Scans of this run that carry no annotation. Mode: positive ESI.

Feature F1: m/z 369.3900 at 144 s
69.073[2],81.077[3],91.061[2],95.090[4],109.106[6],131.088[2],
287.862[4],324.333[100],325.336[23],326.348[2]

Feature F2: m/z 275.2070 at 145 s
77.042[18],79.058[53],81.073[17],91.058[100],92.061[8],93.075[30],
95.088[30],97.070[5],103.058[8],105.036[5],105.073[92],106.073[9],
107.090[17],115.057[21],116.060[5],117.073[34],119.089[48],120.093[5],
128.064[10],129.071[13],130.078[12],131.090[26],132.099[6],132.909[13],
133.106[22],133.913[24],135.121[6],143.090[9],145.104[23],147.120[15],
149.912[34],150.915[13],150.925[5],151.923[8],157.105[7],159.117[15]

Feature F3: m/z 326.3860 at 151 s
117.070[1],141.096[2],184.209[4],186.227[60],187.232[8],207.889[2],
209.878[33],210.874[2],211.872[2],227.888[17],250.904[2],326.387[100]

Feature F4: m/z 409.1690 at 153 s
81.068[3],93.077[3],107.101[2],109.031[2],114.099[3],126.015[2],
132.079[4],139.042[2],139.976[3],144.088[2],149.100[2],174.134[4],
198.139[2],218.045[2],219.117[8],225.093[2],227.068[3],240.095[2],
253.164[2],255.073[2],256.956[2],263.155[2],279.217[2],280.134[2],
289.111[4],293.156[2],302.111[2],311.186[2],316.236[9],335.137[3],
352.265[16],354.274[4],363.986[2],366.252[3],378.112[2],409.171[100]

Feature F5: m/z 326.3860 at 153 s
141.095[3],184.214[4],186.227[66],187.233[6],209.879[26],210.887[3],
211.882[1],227.890[13],228.885[3],326.386[100]

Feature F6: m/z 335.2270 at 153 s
77.041[18],91.060[19],93.072[53],95.015[7],104.062[11],105.075[36],
115.060[12],117.059[19],118.070[100],119.050[8],119.071[23],121.070[14],
130.073[10],131.073[20],132.089[28],133.107[10],141.117[11],142.080[12],
143.085[16],147.119[10],155.099[15],157.099[7],158.099[8],160.076[28],
164.034[11],173.113[9],193.129[7],220.114[7],225.041[7],258.890[15],
258.903[15],258.915[20],276.901[27],277.892[8],278.253[11],306.156[14]

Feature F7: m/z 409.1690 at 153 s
65.001[3],80.951[3],95.087[15],123.086[4],142.083[3],144.059[3],
146.096[7],156.954[3],159.110[5],160.090[3],164.147[5],166.040[5],
169.004[3],171.104[4],172.085[3],174.144[4],210.040[4],210.993[12],
211.060[3],236.121[3],265.971[3],276.071[3],276.140[7],286.910[3],
289.116[10],290.229[4],294.218[3],331.138[3],336.228[4],347.353[5],
348.166[3],351.261[4],352.264[9],352.290[3],386.255[4],409.170[100]

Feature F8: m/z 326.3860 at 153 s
85.103[1],116.057[2],141.094[2],184.209[4],186.227[56],187.231[7],
209.878[39],210.879[4],211.882[1],227.891[15],228.887[6],326.384[100]

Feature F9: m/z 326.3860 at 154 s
184.214[5],186.226[67],187.228[7],192.878[2],207.174[1],207.887[2],
209.879[58],210.872[2],210.882[2],210.891[2],212.937[2],227.891[25],
228.889[2],229.892[2],245.901[7],283.064[1],326.386[100]

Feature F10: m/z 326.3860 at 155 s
139.965[4],184.215[3],186.227[34],187.227[7],192.879[2],207.882[5],
209.879[100],210.883[7],211.878[6],227.891[26],228.893[8],245.899[5],
282.056[2],326.385[56]

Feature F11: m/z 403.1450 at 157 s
127.042[6],163.077[4],165.025[3],165.062[3],183.034[17],193.021[5],
211.031[9],244.082[2],258.058[5],259.068[2],273.079[2],275.091[3],
301.079[5],302.085[2],312.074[3],315.049[3],325.038[2],327.096[10],
328.098[2],329.073[9],330.078[13],331.079[3],343.052[3],345.110[5],
355.088[7],358.076[9],359.073[2],373.100[100],374.105[27],375.104[2]

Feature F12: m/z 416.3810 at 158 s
70.069[6],81.073[4],83.089[7],84.083[4],87.105[3],88.079[12],
95.090[6],96.089[3],105.078[3],109.043[2],114.096[24],125.093[3],
132.107[77],157.107[2],185.118[3],186.959[4],192.930[3],199.129[3],
199.153[2],203.150[2],205.096[3],214.095[2],219.184[7],231.921[3],
258.143[4],270.178[4],273.076[7],274.154[3],285.194[2],291.110[2],
307.149[6],311.300[100],312.306[13],319.209[2],330.171[3],333.135[2]

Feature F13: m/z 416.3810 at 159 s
70.066[6],70.074[6],79.056[3],81.079[5],84.087[6],88.080[6],
91.059[10],95.050[3],95.087[3],105.074[4],114.078[5],114.098[11],
116.055[6],117.057[5],124.051[4],131.093[3],132.105[86],147.077[6],
150.120[4],155.075[4],156.035[3],180.093[5],189.126[3],216.070[4],
219.183[10],220.184[5],228.774[3],231.929[3],276.163[4],297.283[3],
298.848[6],311.302[100],312.305[33],313.304[6],398.357[4],401.222[3]

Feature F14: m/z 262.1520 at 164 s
144.088[2],145.091[4],146.100[4],160.118[2],172.079[3],173.085[2],
186.096[11],187.103[17],188.108[4],202.125[3],203.135[14],205.077[4],
206.088[6],232.101[15],246.119[100],247.125[34],248.132[3],262.150[27]

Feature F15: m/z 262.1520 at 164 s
117.074[3],145.066[2],146.063[2],146.101[6],147.073[2],160.115[2],
162.103[2],172.078[2],173.089[2],186.097[15],187.104[16],188.108[4],
202.126[5],203.134[16],204.142[2],205.079[4],206.087[4],232.102[12],
233.102[2],246.118[100],247.124[31],248.127[4],262.150[34]

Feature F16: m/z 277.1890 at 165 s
77.041[8],79.057[11],81.073[7],91.058[9],93.074[5],95.053[3],
95.091[6],105.073[11],107.053[7],107.090[3],115.059[3],116.064[3],
117.074[7],119.089[8],123.048[9],128.064[3],129.073[6],131.089[11],
132.906[9],133.915[11],142.080[3],147.118[2],149.913[9],150.921[3],
157.106[3],159.083[6],159.122[4],163.080[10],179.112[94],180.113[16],
195.916[3],201.135[3],217.164[9],219.144[18],235.175[100],236.179[16]

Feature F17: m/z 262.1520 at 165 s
145.069[2],145.096[3],146.100[5],172.079[3],186.097[14],187.104[17],
188.111[6],202.127[5],203.134[13],204.137[2],205.078[2],206.087[6],
232.102[12],246.118[100],247.125[31],248.132[3],262.150[27]

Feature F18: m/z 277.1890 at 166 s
67.057[5],77.042[9],79.057[8],81.072[6],91.058[20],93.073[9],
95.088[8],105.076[7],107.052[5],107.088[8],115.056[4],116.066[4],
117.072[7],119.091[10],123.050[11],128.065[5],129.075[5],131.089[8],
132.908[4],133.069[4],133.915[9],144.097[4],149.911[6],150.917[5],
151.915[3],159.086[6],159.122[4],163.080[6],167.923[3],179.112[98],
180.117[8],189.133[6],217.165[10],219.146[9],235.175[100],236.182[13]

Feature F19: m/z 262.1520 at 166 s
91.058[2],117.074[2],131.083[3],144.087[2],146.059[2],146.100[5],
147.073[2],160.116[2],172.078[2],173.089[3],186.096[11],187.104[14],
188.108[4],202.131[4],203.136[14],204.140[3],205.079[3],206.087[4],
232.103[13],246.118[100],247.125[33],248.126[3],262.151[24]

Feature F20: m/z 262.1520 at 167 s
91.059[3],128.062[3],145.072[2],145.097[4],146.065[4],146.099[3],
160.081[2],160.115[4],162.108[2],172.082[3],186.096[15],187.100[12],
187.114[4],188.106[3],188.122[2],202.129[3],203.135[22],204.139[5],
205.079[6],206.091[6],232.102[14],233.110[3],246.118[100],247.124[37],
248.130[4],262.152[35]

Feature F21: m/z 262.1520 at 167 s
91.059[5],117.072[3],130.069[3],132.087[3],145.090[3],146.063[3],
146.097[2],146.112[4],162.110[5],172.080[3],173.087[7],186.096[17],
187.097[4],187.108[4],188.111[6],202.129[4],203.136[15],204.144[3],
232.104[13],246.119[100],247.127[37],248.122[2],248.138[4],262.152[29]

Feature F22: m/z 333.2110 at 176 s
77.044[24],81.071[37],83.066[14],88.025[18],91.057[100],93.073[18],
105.074[34],107.053[18],115.052[19],117.073[63],119.085[18],119.094[11],
128.065[34],129.075[35],131.093[30],135.054[16],141.074[26],143.091[13],
145.104[64],146.106[21],149.100[31],165.079[28],166.079[14],166.094[23],
170.112[13],172.128[13],177.133[12],185.096[18],190.082[13],195.116[25],
205.033[16],231.093[12],258.894[43],264.134[11],276.893[45],280.188[27]

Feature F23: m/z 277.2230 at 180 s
67.057[7],69.074[3],77.042[48],78.048[2],79.057[46],80.059[6],
81.072[20],82.077[3],91.058[100],92.062[7],93.074[56],94.077[6],
95.053[2],95.089[18],103.057[4],105.073[52],106.073[3],107.089[21],
109.105[7],117.074[9],119.089[23],120.094[5],121.106[12],128.065[4],
129.072[7],131.089[9],133.105[14],133.917[3],135.122[6],143.092[4],
145.105[6],147.123[7],148.127[2],149.136[4],149.910[4],157.105[3]

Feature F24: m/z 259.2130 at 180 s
77.042[11],79.057[13],81.073[4],91.057[30],92.064[2],93.073[6],
95.089[4],103.058[18],104.064[4],105.073[100],106.077[8],107.089[4],
115.058[3],117.073[4],119.088[7],128.066[9],129.076[6],130.078[3],
131.090[4],141.075[4],142.080[2],143.086[4]

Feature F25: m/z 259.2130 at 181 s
67.056[2],77.041[6],79.058[15],81.073[5],91.058[31],93.073[7],
95.090[3],103.058[17],105.073[100],106.078[9],107.086[3],115.058[4],
117.074[4],119.090[4],128.066[7],129.072[7],130.080[3],131.090[5],
133.104[6],142.080[2],143.090[3],145.105[5],147.119[3],171.121[2]

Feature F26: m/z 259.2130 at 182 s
77.043[8],79.057[14],81.073[7],91.057[26],92.061[2],93.073[5],
95.089[3],103.057[12],104.061[3],105.073[100],106.077[6],107.088[3],
115.057[3],117.073[5],119.089[7],128.067[5],129.073[7],130.080[3],
131.090[4],141.075[2],142.082[2],143.090[5],145.106[2],147.119[2],
171.125[2]

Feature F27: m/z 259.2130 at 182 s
77.041[9],79.057[14],81.073[4],91.058[30],92.062[2],93.074[5],
95.092[3],103.058[13],105.073[100],106.076[8],107.091[4],115.057[3],
117.074[7],119.087[7],128.065[4],129.075[10],131.090[2],133.106[4],
142.078[2],143.093[3],147.121[3],157.108[3],171.122[3],185.135[2]

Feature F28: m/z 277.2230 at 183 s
67.058[6],77.041[32],79.058[47],80.062[3],81.072[31],91.057[100],
92.060[7],93.073[60],94.077[3],95.089[23],103.057[5],105.074[49],
106.077[3],107.090[24],108.091[3],109.104[4],115.059[4],117.074[9],
119.089[21],120.089[6],121.105[17],128.067[5],129.075[10],131.089[11],
132.909[3],133.066[3],133.105[17],133.915[4],135.121[8],143.087[6],
145.106[7],147.123[9],149.135[4],149.912[5],159.120[3],161.136[4]

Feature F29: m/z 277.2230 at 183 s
65.042[4],67.059[7],69.073[4],77.043[27],79.058[48],81.073[29],
91.058[100],92.062[9],93.074[62],94.079[3],95.089[17],96.095[3],
103.058[8],105.073[50],107.089[32],108.092[4],109.107[4],115.058[4],
117.074[7],119.089[24],120.092[3],121.103[10],128.065[5],129.072[8],
131.087[8],132.909[6],133.106[10],133.916[11],135.121[7],142.079[3],
143.090[6],145.102[4],147.121[10],150.918[5],161.139[3],171.123[3]

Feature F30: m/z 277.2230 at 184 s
67.057[6],77.042[46],78.046[6],79.058[58],81.072[27],83.091[3],
91.058[100],92.060[6],93.073[76],94.077[5],95.089[26],103.056[8],
104.064[3],105.073[50],107.088[37],115.059[5],117.072[10],119.089[14],
121.102[20],128.064[4],129.072[11],131.083[10],132.907[21],133.106[20],
133.914[15],134.906[3],135.121[9],137.098[3],145.107[8],147.120[10],
149.032[3],149.913[8],150.918[4],167.921[8],181.001[4],202.057[3]

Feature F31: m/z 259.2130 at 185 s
65.045[5],67.056[8],77.042[11],78.045[7],79.057[22],91.057[35],
92.063[6],95.044[4],95.056[4],95.086[9],103.059[11],105.073[100],
106.076[9],107.094[6],108.009[5],116.059[6],117.072[6],117.080[5],
118.986[21],128.065[6],129.063[10],129.070[7],129.077[8],129.085[4],
135.123[9],155.088[5],165.992[6],168.008[4],172.122[4],175.146[6],
180.995[14],185.146[4],200.944[5],216.190[11],231.221[5],234.084[15]

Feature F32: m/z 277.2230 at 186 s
67.057[8],77.041[25],79.058[45],80.063[9],81.074[27],83.090[5],
91.057[100],92.061[7],93.073[59],95.088[47],105.072[26],107.088[31],
107.124[5],115.059[6],119.087[10],121.105[21],123.086[5],129.075[6],
131.087[10],132.906[14],133.107[17],133.915[51],135.122[18],147.122[17],
149.910[28],150.916[12],151.907[7],151.927[7],152.919[6],157.106[7],
163.113[5],167.922[19],168.926[9],177.908[5],181.001[7],201.054[6]

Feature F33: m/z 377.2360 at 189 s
77.043[23],95.084[23],97.019[24],99.046[34],103.059[21],105.042[32],
117.001[19],129.077[24],130.081[100],131.043[72],131.087[26],143.075[29],
144.060[19],147.048[20],149.069[22],158.101[21],166.076[19],175.115[22],
182.023[21],184.121[20],185.098[32],186.133[21],186.145[28],215.086[23],
230.153[22],238.187[45],251.042[19],256.076[22],257.070[21],281.141[24],
330.071[45],335.176[21],345.100[19]

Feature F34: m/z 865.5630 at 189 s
259.122[2],303.148[4],304.155[2],305.162[1],347.173[7],348.174[2],
349.189[2],391.201[10],392.205[1],393.218[1],435.227[14],436.233[2],
437.244[1],479.253[8],480.250[1],497.353[2],523.289[3],524.309[1],
525.354[1],567.266[1],567.308[4],585.406[1],629.430[1],630.434[1],
673.463[1],865.563[100]

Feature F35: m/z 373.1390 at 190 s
135.047[4],183.034[12],211.029[9],228.048[2],229.054[2],269.088[2],
271.066[11],272.072[3],282.056[3],283.065[3],285.047[3],297.081[10],
299.061[4],300.069[14],315.093[5],325.079[4],328.064[8],343.087[100],
344.090[19],345.093[2]

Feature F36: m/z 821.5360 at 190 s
215.090[1],259.124[4],261.135[1],303.147[9],304.149[1],305.161[1],
347.176[12],348.177[1],349.188[2],391.201[14],392.205[2],393.216[2],
404.203[1],435.228[10],436.233[2],437.241[1],453.329[1],479.258[7],
480.247[1],523.282[5],524.281[1],541.376[1],585.397[2],673.468[1],
821.537[100]

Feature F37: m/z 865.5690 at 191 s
259.128[1],261.139[1],303.149[4],305.160[1],347.175[10],348.181[1],
349.186[1],391.202[9],392.210[1],393.216[1],435.227[11],436.235[1],
479.255[6],480.253[1],523.279[3],523.306[1],524.281[1],525.290[1],
541.376[1],567.310[3],585.400[1],629.435[1],630.449[1],655.368[1],
673.464[1],865.564[100]

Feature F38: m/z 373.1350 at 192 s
127.043[3],133.068[4],135.048[6],168.009[3],183.034[20],193.017[2],
211.030[17],229.055[6],269.086[3],271.066[10],272.069[4],282.058[4],
283.061[2],284.066[2],285.051[5],297.080[22],299.060[6],300.068[14],
315.090[7],325.082[6],328.062[10],343.089[100],344.090[15]

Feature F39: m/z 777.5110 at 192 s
215.097[1],259.120[7],261.134[1],303.149[12],304.150[1],305.161[1],
309.092[1],347.174[17],348.178[2],349.186[2],386.994[1],391.202[16],
392.206[4],393.219[2],435.230[16],436.231[2],437.243[2],479.251[6],
480.254[2],497.353[1],541.377[1],567.313[1],585.395[1],586.413[1],
777.511[100]

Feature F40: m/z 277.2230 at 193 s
67.057[11],77.042[32],79.057[47],80.063[10],81.074[32],91.057[100],
92.062[7],93.073[65],94.078[5],95.090[14],103.057[8],105.074[52],
106.078[5],107.054[7],107.088[31],109.104[8],115.057[7],117.075[15],
119.090[14],121.106[11],122.069[5],128.063[10],131.089[11],132.909[16],
133.105[8],133.914[17],135.120[13],141.076[7],143.090[6],145.102[8],
147.120[11],149.911[12],150.920[8],163.118[12],167.924[10],198.934[7]

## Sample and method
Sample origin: Gaeumannomyces graminis
Instrument: Xevo G2 Q-Tof
Preparation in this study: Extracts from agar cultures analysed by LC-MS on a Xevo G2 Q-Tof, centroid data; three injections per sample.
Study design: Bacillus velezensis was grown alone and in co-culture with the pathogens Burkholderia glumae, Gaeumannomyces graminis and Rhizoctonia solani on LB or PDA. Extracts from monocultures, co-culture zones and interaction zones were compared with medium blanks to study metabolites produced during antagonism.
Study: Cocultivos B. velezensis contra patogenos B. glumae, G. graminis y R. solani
